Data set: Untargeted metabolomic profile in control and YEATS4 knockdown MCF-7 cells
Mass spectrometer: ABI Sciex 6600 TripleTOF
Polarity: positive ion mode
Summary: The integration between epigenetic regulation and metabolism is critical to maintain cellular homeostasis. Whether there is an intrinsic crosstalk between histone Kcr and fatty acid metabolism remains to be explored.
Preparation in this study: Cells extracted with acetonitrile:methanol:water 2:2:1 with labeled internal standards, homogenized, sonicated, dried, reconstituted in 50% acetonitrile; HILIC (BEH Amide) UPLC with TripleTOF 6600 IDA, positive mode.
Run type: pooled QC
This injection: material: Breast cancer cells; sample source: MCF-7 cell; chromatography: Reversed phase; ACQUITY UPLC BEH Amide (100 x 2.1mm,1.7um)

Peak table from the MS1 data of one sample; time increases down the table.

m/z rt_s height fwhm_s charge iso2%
100.938 288 2.7e3 19 - -
286.186 288 2.4e3 4 - -
610.207 288 1.6e3 11 1 60
170.069 288 1.2e4 9 1 7
73.086 288 4.5e3 3 - -
122.075 288 4.3e3 7 - -
347.206 288 4.1e3 6 - -
231.106 288 3.6e3 3 - -
232.162 288 2.6e3 10 - -
354.252 288 2.1e3 14 - -
430.176 288 1.9e3 5 - -
84.082 288 1.6e3 4 - -
219.151 288 1.5e3 4 - -
131.085 289 8.1e3 3 - -
373.222 289 6.8e3 4 - -
130.090 289 3.7e3 3 - -
536.187 289 2.6e3 20 - -
167.095 289 1.7e3 3 - -
160.114 290 3.5e3 3 - -
271.106 290 7.8e3 6 - -
335.104 290 4.4e3 6 - -
559.159 290 2.6e3 4 1 19
634.392 290 1.9e3 5 - -
68.051 291 1.3e4 7 1 -
406.141 291 1.0e4 3 1 -
326.625 291 6.5e3 3 2 -
499.228 291 5.6e3 3 - -
537.177 291 5.2e3 3 1 15
192.582 291 5.2e3 3 - -
329.114 291 4.7e3 3 - -
198.068 291 4.4e3 5 1 -
450.173 291 4.3e3 5 1 -
422.108 291 4.3e3 3 - -
287.102 291 3.3e3 3 - -
261.102 291 3.2e3 3 2 -
386.174 291 3.2e3 4 1 -
138.056 291 3.1e3 3 - -
253.112 291 2.9e3 3 - -
390.163 291 2.8e3 3 1 -
115.725 291 2.7e3 7 - -
403.132 291 2.7e3 3 - -
236.028 291 2.6e3 7 - -
154.022 291 2.6e3 4 - -
428.124 291 2.5e3 3 - -
318.636 291 2.5e3 3 - -
313.136 291 1.9e3 3 - -
472.154 291 1.8e3 4 - -
414.123 291 1.8e3 3 1 -
351.097 291 1.7e3 4 - -
418.146 291 1.6e3 5 - -
652.242 291 1.6e3 3 - -
359.632 291 1.6e3 3 - -
636.266 291 1.6e3 3 1 31
141.070 292 1.0e4 3 - -
291.073 292 4.7e3 4 1 -
401.265 292 2.7e3 3 1 -
195.051 292 2.6e3 5 - -
83.012 292 2.4e3 52 - -
81.046 292 2.0e3 4 - -
69.859 292 2.0e3 6 - -
521.195 292 1.8e3 4 - -
175.124 292 1.8e3 6 - -
211.076 294 1.5e4 3 1 -
174.128 294 1.2e4 5 - -
172.066 294 8.8e3 3 - -
304.161 294 7.1e3 3 - -
342.108 294 4.1e3 3 - -
84.047 294 3.9e3 3 - -
171.081 294 2.4e3 3 - -
123.047 294 6.4e3 5 - -
255.154 294 1.9e3 4 - -
300.132 295 1.2e4 3 1 -
215.145 295 3.6e3 5 - -
366.065 295 3.1e3 6 - -
279.103 295 2.6e3 8 - -
302.182 295 1.6e3 3 - -
276.136 295 1.6e3 3 - -
217.114 295 1.5e3 19 - -
198.094 296 1.4e4 3 1 -
338.089 296 8.5e3 3 - -
102.094 296 7.9e3 12 - -
110.074 296 2.4e3 4 - -
293.074 296 1.5e3 3 - -
213.130 296 3.7e3 3 - -
156.081 296 2.1e3 3 - -
152.075 296 1.9e3 5 - -
348.184 296 1.8e3 3 - -
250.992 297 2.7e3 5 - -
184.078 298 2.6e3 4 - -
371.147 298 1.6e3 3 - -
227.148 298 1.8e3 3 - -
248.159 299 1.2e4 4 1 -
160.906 299 4.4e3 18 - -
298.825 299 1.6e3 7 - -
416.757 301 4.4e3 10 - -
350.909 301 3.6e3 13 - -
876.607 301 1.8e3 3 - -
318.796 301 1.7e3 10 - -
696.662 301 1.5e3 4 - -
716.639 301 1.5e3 10 - -
